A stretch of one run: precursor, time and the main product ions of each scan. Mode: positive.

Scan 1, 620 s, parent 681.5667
679.4090:12 608.4016:9 607.3895:10 552.3325:18 551.3279:24 496.2629:21 495.2667:32 400.3011:19 399.2964:72 370.3068:12 369.3103:54 367.2946:8 353.2934:13 352.2871:49 351.3002:67 333.2918:16 237.2205:11 159.0748:15 133.0973:10 116.0901:7 116.0683:11 115.0861:100

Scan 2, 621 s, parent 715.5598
715.5607:100 713.5297:14 712.6020:5 712.5289:52 711.5462:5 711.5106:5 656.5383:6 606.4389:5 603.4891:5 602.4850:10 601.4799:14 418.3039:7 417.3041:35 414.2720:16 413.2738:42 351.2936:5 344.1594:5 343.2163:5 261.0220:5 138.0723:8 137.1374:6 137.0693:48

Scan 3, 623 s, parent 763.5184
763.5260:12 664.3927:3 664.3151:5 611.3931:5 610.2543:3 607.3917:4 552.1909:3 467.1937:4 443.2413:4 382.3279:3 381.2988:7 303.1846:4 272.0991:3 265.2616:3 184.0777:5 175.1469:3 123.1162:3 117.0517:5 111.1160:4 102.1258:5 102.0729:4 101.0699:100

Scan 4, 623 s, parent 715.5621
715.5588:100 713.5357:11 712.5278:27 711.5172:8 697.5491:6 664.4415:5 607.3954:5 602.4971:18 601.4798:22 435.3156:5 434.3107:5 433.2800:5 418.3162:5 417.3079:24 414.2710:14 413.2701:12 400.2786:5 399.2976:7 321.2473:7 312.2449:5 195.0031:7 137.0679:35

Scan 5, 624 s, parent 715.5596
715.5596:100 713.5205:14 712.5301:45 711.5892:6 711.5408:11 697.5583:8 602.4828:17 601.4818:22 574.4924:7 418.3136:4 417.3100:13 415.2808:5 414.2834:11 413.2768:29 400.2935:7 399.3735:5 381.2418:5 343.2236:4 321.2359:5 195.0035:6 137.0674:43 123.1124:5

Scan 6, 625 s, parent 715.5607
715.5613:100 713.5522:8 712.5374:44 711.5289:13 697.5366:4 696.9363:4 655.5471:5 602.4820:8 601.4779:22 498.2766:5 418.3176:5 417.3082:20 415.2861:6 414.2793:18 413.2738:22 400.2854:7 344.2336:4 343.2225:8 299.2824:4 283.1481:5 149.1312:5 137.0684:69

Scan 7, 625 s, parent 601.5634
601.5625:100 599.9372:1 598.5532:1 597.5926:1 557.5146:1 545.3835:1 477.3638:1 446.9486:1 443.2020:1 439.0396:1 428.4676:1 403.2811:1 402.2885:1 381.1269:1 341.3503:2 325.2831:1 241.1656:1 236.0979:1 230.0855:1 215.1076:1 157.1000:1 115.9649:1

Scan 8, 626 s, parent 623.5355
622.0291:100 579.5807:6 558.0153:7 541.0158:5 540.0078:16 477.9857:4 475.9966:3 455.9896:7 415.9732:6 359.2933:4 352.2904:6 351.9597:3 351.2984:7 341.3489:17 341.2826:4 324.3244:5 324.2470:3 323.2625:5 311.9406:4 305.2575:3 209.1897:4 115.0858:25

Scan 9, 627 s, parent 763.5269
763.5255:100 761.5926:1 741.0174:1 733.4639:1 656.8412:1 430.2923:1 383.3065:1 381.3024:1 339.2838:1 325.1388:1 257.0753:1 253.1073:1 229.1458:1 175.1074:1 173.0919:1 117.9583:1 102.0726:1 101.0672:2

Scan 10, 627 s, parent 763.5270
763.5263:100 761.5937:1 733.5160:1 447.3322:1 382.2964:1 381.3040:1 325.1224:1 259.1005:1 257.0760:1 173.0946:1 167.9746:1 123.1166:1 101.0707:1

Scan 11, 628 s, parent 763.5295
763.5314:100 613.3843:1 559.4557:1 461.2646:1 431.2190:1 418.1162:1 413.2874:1 382.3074:1 381.3057:2 339.2931:1 305.0831:1 272.0980:2 259.0398:1 257.0845:1 241.1657:1 203.0498:1 198.9790:1 189.0213:1 164.1475:1 146.0074:1 133.1018:1 101.0712:2

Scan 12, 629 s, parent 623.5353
622.0284:100 558.0143:5 540.0084:11 477.9906:10 475.9961:3 455.9968:4 397.3412:3 393.9714:5 369.3152:5 341.3534:3 341.2786:8 324.2947:2 324.2555:5 323.2695:5 307.2806:3 269.9326:3 248.1835:2 237.2177:3 159.0785:3 133.0974:5 116.0713:5 115.0847:18

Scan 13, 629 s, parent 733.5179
733.5121:100 731.5829:3 731.4984:6 667.4855:3 593.5630:3 592.5142:4 591.4905:8 575.5015:3 439.2867:5 382.3007:4 381.3154:6 355.2894:4 353.2180:3 265.2519:4 260.0584:3 257.0808:3 256.0767:5 243.0664:6 242.0613:5 195.0059:3 173.0839:3 160.0357:3

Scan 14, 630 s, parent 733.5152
733.5203:100 731.5767:2 703.5757:1 592.5187:1 591.5123:3 581.3656:2 493.0092:1 439.2897:2 439.2552:3 404.2250:1 381.3013:3 355.2835:5 339.2864:2 259.0880:1 257.0804:2 256.0723:3 255.0638:1 243.0600:4 242.0548:4 206.0556:1 205.0453:3 204.0423:2

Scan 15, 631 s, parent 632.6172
632.6149:7 630.6657:2 630.5939:6 629.5847:6 629.4972:3 628.5627:3 614.5950:2 425.2509:3 377.2667:2 368.3691:28 367.3693:100 367.3092:4 360.2673:3 351.3438:18 350.3379:23 337.2832:2 324.6884:4 270.2385:3 247.2379:3 210.1862:2 123.0792:4 117.9553:3

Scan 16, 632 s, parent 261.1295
261.1314:100 259.1162:4 211.8848:7 206.1646:10 202.1064:5 169.0949:7

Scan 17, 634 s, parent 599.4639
599.4619:100 597.6030:3 596.6023:14 596.5661:4 596.5187:5 595.7714:4 590.0406:2 557.4722:4 556.4780:5 555.4559:3 488.3295:3 441.3356:6 415.3065:2 388.2546:4 359.3489:6 348.3610:4 323.7913:4 261.1214:6 234.1198:5 224.2365:4 168.0004:3 115.0799:5

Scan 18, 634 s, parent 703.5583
703.5573:61 701.4578:13 700.5925:8 686.5449:13 590.4858:13 561.4933:30 536.4848:10 391.2932:14 374.2671:14 351.2748:9 338.3364:11 241.0039:9 237.2178:9 236.1257:8 164.0084:8 161.0207:10 141.0562:8 138.0636:9 137.0689:100 125.1310:8 116.0956:8 115.0838:8

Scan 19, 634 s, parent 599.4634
599.4671:100 597.6358:12 597.4915:9 596.5308:10 583.5018:9 582.5131:11 579.5944:6 570.5079:9 556.4579:9 555.4172:7 553.4536:7 541.4736:6 516.0295:7 507.5827:7 416.2780:6 415.2600:10 414.2093:10 402.2996:9 297.2732:6 193.9761:8 119.9568:11 109.1178:9

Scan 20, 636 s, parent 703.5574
703.5631:100 701.8178:15 701.6550:15 700.6856:8 700.6440:9 700.6026:12 685.5366:9 632.5996:12 616.5154:17 589.4910:18 561.4900:53 559.4529:9 395.3809:13 391.2938:50 372.2462:10 351.1324:9 265.2280:8 233.0782:8 166.0148:10 137.0690:29 124.0879:9 115.0848:11

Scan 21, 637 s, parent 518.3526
518.3502:20 516.7991:5 516.4445:2 516.3489:6 515.4318:3 515.3577:4 459.8076:4 437.9450:4 354.3177:5 287.9522:3 233.0990:6 214.9935:4 169.9924:4 168.9947:13 167.9936:100 136.1082:4

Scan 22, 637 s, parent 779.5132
776.6051:10 750.5266:12 740.9954:9 740.4658:8 739.4952:9 737.5360:9 713.5158:14 712.5156:53 711.5239:100 708.4985:10 667.5715:8 642.5288:10 641.5040:22 413.2791:25 403.2775:11 363.6908:9 271.9911:10 257.0733:9 249.1246:10 227.0639:9 225.0471:8 167.9776:10

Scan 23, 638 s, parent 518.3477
518.3512:17 516.5296:4 516.2996:6 515.3679:5 477.4024:5 475.4001:4 436.9780:3 362.1035:4 350.0974:3 309.0882:5 249.0149:3 243.0905:5 241.1401:3 213.0087:3 196.0950:5 170.9918:4 169.9903:15 168.9988:10 167.9934:100 167.9624:3 136.0209:5 115.9659:4

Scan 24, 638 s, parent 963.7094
963.7029:100 961.2427:4 960.6671:8 894.5653:5 849.3013:4 764.5219:3 763.6956:3 763.5386:8 739.5269:4 711.5538:5 637.2332:3 592.1968:4 561.2050:4 539.3156:6 471.2360:5 423.2113:5 310.2802:4 307.2474:4 236.0325:4 217.1042:4 181.0882:3 177.1665:6

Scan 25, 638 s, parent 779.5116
779.5117:13 776.5012:15 751.5089:9 740.4962:9 739.4874:17 737.5613:12 713.5404:21 712.6503:9 712.5235:79 711.5195:100 705.5604:8 477.2296:9 439.2486:9 431.2823:12 413.2788:24 381.3014:10 343.2248:8 303.1653:9 289.0579:9 273.1555:10 229.0525:11 174.0541:8

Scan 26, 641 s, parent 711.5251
711.5251:100 709.5285:3 698.5073:3 601.4632:3 547.4756:2 431.2929:3 417.3086:2 414.2790:13 413.4040:3 413.2753:70 413.2257:5 366.3132:2 365.2745:2 355.2799:2 343.2195:6 263.2393:2 202.0674:4 201.0598:6 161.1307:3 137.0695:3 115.0851:6 110.1028:3

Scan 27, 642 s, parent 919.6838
919.6843:100 917.6871:5 917.6116:13 917.5577:9 869.0413:3 844.5668:4 645.2652:4 640.2781:6 639.2802:21 625.3000:3 607.2560:4 581.2657:5 580.2737:5 579.2574:7 536.2123:3 522.2628:4 496.2858:3 475.1935:4 311.1265:4 307.2531:5 293.1021:4 249.1891:3

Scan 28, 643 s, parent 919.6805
919.6783:100 917.5796:21 859.6088:4 858.5896:7 711.5467:4 640.2876:18 639.3594:6 639.2784:30 638.1854:4 607.2460:4 579.2589:17 565.2311:8 552.2622:10 537.2371:6 529.3750:4 521.2559:4 480.2535:5 448.1959:4 311.1126:4 310.2806:5 247.0993:4 151.1445:4

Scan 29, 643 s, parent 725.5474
725.5372:71 686.4402:41 685.4300:59 681.4539:23 661.4980:27 583.4689:31 561.5232:28 561.4805:33 413.2773:55 355.1825:23 331.1848:23 283.1677:29 237.1154:36 221.0763:23 197.0796:100 177.1653:30 177.0918:25 166.0109:25 164.0097:72 159.1156:37 152.1547:24 149.1280:27

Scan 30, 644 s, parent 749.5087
749.5088:100 746.4495:7 717.7562:8 712.5815:8 712.5404:7 711.5199:10 670.4534:13 669.4403:8 669.4053:9 559.4731:7 487.0259:7 413.2878:9 397.3021:8 358.1721:9 315.1700:8 298.1649:8 240.9842:7 215.0720:7 194.9994:7 176.9865:8 149.1304:8 109.1056:8

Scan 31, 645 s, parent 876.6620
876.6616:100 874.6430:2 873.5900:8 872.5710:7 725.1260:2 711.5197:5 598.3029:2 597.2945:2 597.2208:2 596.2642:2 595.2772:10 594.2751:26 593.2755:20 592.2554:4 534.2572:7 471.1907:2 459.2403:2 295.0984:2 293.1951:3 117.0868:2 115.0877:4 101.0734:3

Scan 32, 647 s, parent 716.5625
716.5653:78 714.5468:10 713.5351:20 712.5386:16 697.5528:13 602.4956:24 601.4799:70 583.2637:11 506.7345:8 462.9385:8 449.3693:9 443.2546:9 418.3026:16 417.3095:38 414.2766:34 400.2843:12 399.3265:11 399.2900:28 344.2255:13 138.0682:9 137.0891:17 137.0684:100

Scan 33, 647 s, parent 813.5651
813.5634:56 811.4833:30 810.4821:30 809.4774:25 782.5397:12 781.5427:16 753.5375:8 747.4625:6 746.4754:6 738.5589:7 737.5479:12 707.5320:12 706.5244:51 705.5225:100 413.2930:7 341.2124:8 304.1009:6 245.0793:14 228.0730:8 209.1962:7 156.0879:6 107.9235:6

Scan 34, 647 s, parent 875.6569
875.6618:100 873.6475:4 873.5776:3 872.5964:4 855.6133:3 817.7445:3 809.4565:5 790.7573:3 711.5490:3 711.5204:4 596.2992:4 595.2936:6 594.2783:21 593.2708:23 592.2653:12 534.2659:5 533.2595:5 533.2142:3 340.1714:3 201.0147:4 185.9841:3 178.9065:3

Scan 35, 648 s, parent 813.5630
813.5581:28 811.5059:43 811.4823:37 810.7430:8 810.5453:8 810.4714:94 809.4738:60 782.5451:11 781.5348:27 709.5557:8 709.4933:9 707.5356:19 706.5280:37 705.5165:100 689.4998:13 497.2192:8 440.2796:8 409.1425:10 285.1761:9 245.0805:10 167.1060:11 158.0248:8

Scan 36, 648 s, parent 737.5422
737.5515:65 735.5848:8 735.5379:10 735.4760:17 734.5215:10 671.5483:6 670.5577:49 669.5593:100 603.4784:6 559.3974:7 441.2910:6 440.2895:13 439.2877:48 385.2402:8 373.2847:14 366.3110:8 355.2704:11 343.2112:6 299.2573:6 299.1257:6 279.1903:7 194.0042:7

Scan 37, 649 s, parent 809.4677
809.4677:100 807.6133:5 806.6445:4 805.6165:7 774.4636:3 772.4545:3 753.5370:2 737.5382:5 723.0095:2 705.5285:4 670.5641:8 669.5491:5 599.8535:3 532.2702:3 413.2763:7 373.2817:4 274.1699:2 205.0141:3 167.9747:3 135.1147:3 123.1164:2 95.0576:3

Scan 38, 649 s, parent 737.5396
737.5392:50 735.5021:10 735.4517:9 672.5529:7 671.5551:15 671.0131:6 670.5688:35 669.5575:100 669.4786:7 575.4860:7 570.5181:7 496.2639:7 440.2957:8 439.2863:52 439.2150:7 375.1723:6 374.2890:15 373.2777:23 308.3009:6 201.0625:7 193.0512:7 165.9242:7

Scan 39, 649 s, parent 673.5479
673.5457:25 671.5587:43 670.5551:100 669.5576:18 559.4553:5 535.4687:4 489.3152:5 391.2899:3 375.2894:5 374.2838:24 373.2816:32 371.3215:5 351.3014:2 142.0268:2 137.0965:2 137.0677:15 134.1054:2 118.0707:4 116.0867:3 115.0873:5

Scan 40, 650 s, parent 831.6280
831.6229:100 828.6394:2 787.4739:3 732.5794:1 689.5390:2 455.2433:1 453.3300:1 429.0904:1 369.3033:2 361.0230:1 356.0674:3 355.0670:2 307.2701:2 299.0723:1 285.0962:3 267.0782:4 239.0887:3 225.0423:3 221.0827:3 203.0707:1 131.0803:1 127.9765:2

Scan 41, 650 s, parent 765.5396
765.5420:100 763.8646:8 763.5937:37 763.5297:74 763.4736:9 762.5854:28 735.5397:12 734.5184:15 733.5198:25 728.6275:9 711.5115:10 705.5264:8 695.5568:23 691.5046:17 651.4723:10 650.4690:13 494.3710:9 443.2454:12 397.2484:9 393.3152:9 243.0623:12 231.0665:8

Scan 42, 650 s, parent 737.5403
737.5389:78 735.5896:7 735.5101:13 735.4478:13 734.5972:8 725.5430:8 670.5619:36 669.5497:100 597.4778:8 593.5132:7 497.4522:8 487.3061:8 439.3218:12 439.2803:42 423.1474:7 373.2803:18 327.1181:10 318.1793:8 242.0571:7 219.1754:8 130.0633:7 109.1031:9

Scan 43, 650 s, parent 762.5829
762.5854:100 727.9247:17 697.5675:19 696.5356:38 691.5026:23 650.4580:47 576.3621:18 538.3336:32 420.3005:17 418.2613:18 408.2065:35 381.3079:21 381.2371:23 376.2488:20 322.2092:18 304.0275:17 261.1369:18 260.1263:19 222.0792:21 201.1555:23 184.0641:22 172.1080:21

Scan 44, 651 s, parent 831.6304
831.6226:100 829.5017:2 788.4579:2 770.4617:2 766.5323:4 765.5360:6 695.5321:4 683.4440:2 478.2515:2 356.0654:3 355.0569:2 351.3053:3 321.1436:2 300.0623:2 251.0901:2 238.2251:2 225.0372:2 198.9837:3 191.1262:2 182.1958:3 181.0867:2 149.0433:3

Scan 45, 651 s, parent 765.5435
763.5742:80 763.5175:86 762.5844:100 761.5954:44 734.5031:21 733.5380:31 733.3815:15 697.4275:14 696.5756:27 695.5605:40 557.4310:14 441.2505:15 427.2381:18 289.1378:17 275.1432:16 275.0960:16 260.1298:16 247.2087:14 198.9744:31 184.0999:24 161.0257:27 101.0801:20

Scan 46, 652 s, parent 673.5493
673.5480:100 671.5555:41 670.5573:77 669.5729:10 656.5410:8 655.5410:7 560.4766:9 559.4658:21 535.4735:16 447.2528:8 374.2777:23 373.2854:29 372.3146:8 353.3010:16 352.3007:16 239.2251:9 223.2026:8 138.0687:7 137.0660:16 116.0876:10 116.0679:13 115.0866:36

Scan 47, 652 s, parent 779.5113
776.4908:10 775.8732:9 749.5574:8 741.5295:8 739.4683:16 713.5406:12 712.5234:28 711.5276:100 667.5356:7 648.5137:9 641.5021:18 640.5346:7 463.3611:9 439.2131:10 413.2821:15 381.2994:10 232.0934:9 167.0931:8 132.0615:10 120.9705:13 116.0700:9 109.0870:7

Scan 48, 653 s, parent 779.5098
779.5201:12 776.5315:6 776.4730:11 775.5469:7 739.4861:6 713.5382:7 712.5256:18 711.5269:100 711.4700:7 641.5182:19 601.5079:7 588.9547:7 414.2765:10 413.2746:36 381.2862:6 352.1251:7 265.2610:6 241.0567:9 189.0494:6 135.1203:7 120.9631:14 117.9648:7

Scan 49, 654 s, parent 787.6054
787.6067:100 786.0139:3 785.5078:4 783.5822:3 741.5003:3 725.5441:2 720.4465:5 694.6232:2 671.5294:2 669.5174:2 651.5146:2 617.4160:3 492.2328:2 459.1848:3 453.2132:2 414.2577:3 321.2475:2 271.0405:3 221.9725:2 209.0820:2 199.0917:2 184.0810:2

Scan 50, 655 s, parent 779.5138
779.5047:11 776.6422:5 776.4670:7 739.4849:15 713.5333:9 713.4938:7 712.5273:50 711.5250:100 710.3438:5 706.5073:6 641.5184:18 475.2343:5 422.1158:5 413.2767:27 371.2598:5 241.0556:9 209.0061:5 164.0079:9 145.0197:6 120.9650:5 115.9686:6 97.1024:6

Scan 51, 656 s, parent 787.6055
787.6024:100 785.9948:5 785.6045:4 785.5551:6 785.5063:4 785.1274:3 784.1220:3 763.9824:3 740.4808:2 726.5536:3 725.5300:5 720.4561:4 557.9392:3 490.3602:3 443.2592:2 217.1265:3 195.0055:4 189.0176:2 163.0169:3 146.9994:2 137.1393:3 124.0190:3

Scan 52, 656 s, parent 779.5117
779.5181:23 777.5303:11 741.5205:8 739.5355:9 739.4782:8 736.4917:8 713.5312:10 712.5216:43 711.5247:100 707.4578:9 700.0192:8 642.5040:7 641.5024:9 638.5254:8 550.1686:9 441.2357:9 431.2865:7 414.2783:16 413.2755:30 395.2631:8 343.2225:13 164.0077:8

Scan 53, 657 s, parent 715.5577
715.5568:100 713.5326:11 712.5337:43 711.5336:10 650.4251:4 602.4812:18 601.4826:27 523.4673:4 418.3039:6 417.3051:20 415.2776:4 414.2767:16 413.2738:29 409.2759:5 400.2939:4 344.2222:4 194.9994:7 179.0773:5 177.0596:5 138.0710:4 137.0677:45 115.0892:5

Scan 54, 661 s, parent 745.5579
745.5588:100 743.7242:5 743.5814:46 743.4812:7 743.0032:4 741.8074:5 711.5247:4 711.4968:3 665.9760:4 634.4449:7 633.4316:11 603.4800:3 551.4913:4 522.3068:4 455.3768:3 410.2075:4 409.1807:5 299.1866:4 195.0028:15 164.0666:5 120.9640:4 115.9605:4

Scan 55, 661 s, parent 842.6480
842.6498:100 840.7608:5 840.6544:10 776.4901:5 762.4974:7 731.5325:12 711.8555:6 674.5623:8 622.4170:6 618.3862:6 604.4753:6 567.2530:10 566.2350:6 565.2508:39 504.2381:8 503.2411:14 405.2961:6 231.0342:7 197.0847:11 175.1298:5 167.9999:6 145.1100:7

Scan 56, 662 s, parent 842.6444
842.6424:100 840.6294:20 840.4794:4 785.6142:5 777.6577:4 731.5354:8 730.5328:5 728.5123:4 711.5411:10 661.4504:4 566.2603:5 565.2325:9 537.2355:4 530.4419:5 503.4190:4 503.2523:13 477.3134:4 445.1531:4 343.2214:4 241.0506:4 177.0511:4 167.9801:4

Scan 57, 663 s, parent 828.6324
828.6258:100 796.5602:23 795.5457:16 722.5303:20 721.5348:11 711.5005:10 705.1556:11 695.5262:22 689.4875:11 392.2807:30 391.2805:47 265.9268:13 262.0780:14 225.1032:12 222.1544:19 207.1340:14 195.1284:12 194.1241:24 180.1029:16 175.0721:12 167.0558:11 138.0639:10

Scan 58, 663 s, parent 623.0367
558.0131:19 540.0068:30 539.9712:12 477.9962:21 475.9818:13 457.9666:10 455.9838:17 415.9807:14 393.9691:21 369.3349:10 369.3122:12 351.2966:22 333.2894:13 324.2757:13 323.2635:12 289.9456:10 227.9259:10 158.0812:9 141.0623:14 117.0732:9 115.0853:100 107.0843:9

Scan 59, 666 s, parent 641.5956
641.5939:100 639.4561:3 638.6485:4 638.5337:3 610.4974:2 571.5696:3 567.3167:3 369.3049:6 367.3717:2 353.2884:2 352.3064:6 351.3114:5 333.2922:4 305.2838:2 278.2822:3 158.0752:2 146.0767:3 117.0716:3 116.0866:5 116.0731:5 116.0534:2 115.0855:11

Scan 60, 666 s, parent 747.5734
747.5786:100 745.5685:31 744.8469:3 744.5773:6 711.5329:4 636.4403:4 635.4449:25 633.4457:5 631.5375:4 605.5294:3 523.3288:7 521.4286:4 516.4791:3 492.2435:4 365.2168:4 321.1494:3 195.0022:16 189.1650:3 151.1484:5 149.1308:3 149.0397:3 121.0998:6

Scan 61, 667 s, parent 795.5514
795.5533:100 793.6182:13 793.4230:12 793.1186:9 791.7333:11 778.5605:11 727.5341:9 726.5193:9 725.6456:10 725.5315:28 722.5317:16 721.5287:43 711.9929:9 711.5418:10 469.2463:13 413.2908:10 375.2093:10 319.0324:11 273.0253:10 253.0117:14 207.0002:12 146.9049:10

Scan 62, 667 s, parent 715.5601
715.5596:100 713.5261:17 712.5353:34 711.5205:24 698.5554:7 657.5837:4 605.4728:5 601.4872:15 581.4818:4 554.4933:4 417.3101:31 415.2854:10 414.2805:21 413.2709:23 399.2999:5 378.1918:4 260.1504:5 245.0128:4 223.1925:5 195.0114:5 139.0748:4 137.0675:92

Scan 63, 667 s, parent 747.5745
747.5757:100 745.7531:3 745.5613:15 744.5900:8 718.5328:3 711.5214:4 703.4250:4 637.4654:8 636.4705:5 635.4535:24 605.5301:3 547.2711:3 524.3656:3 523.3164:5 470.2786:3 381.3390:3 310.9882:3 203.1797:3 194.9996:5 176.9966:3 149.1306:3 116.0662:3

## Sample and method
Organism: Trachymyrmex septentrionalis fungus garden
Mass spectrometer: maXis
Material: fungus garden
Extract: DCM:MeOH 2:1
Method: C18 UHPLC, maXis Q-TOF ESI
Dataset: 20180213 NSF FGA metadata MassIVE
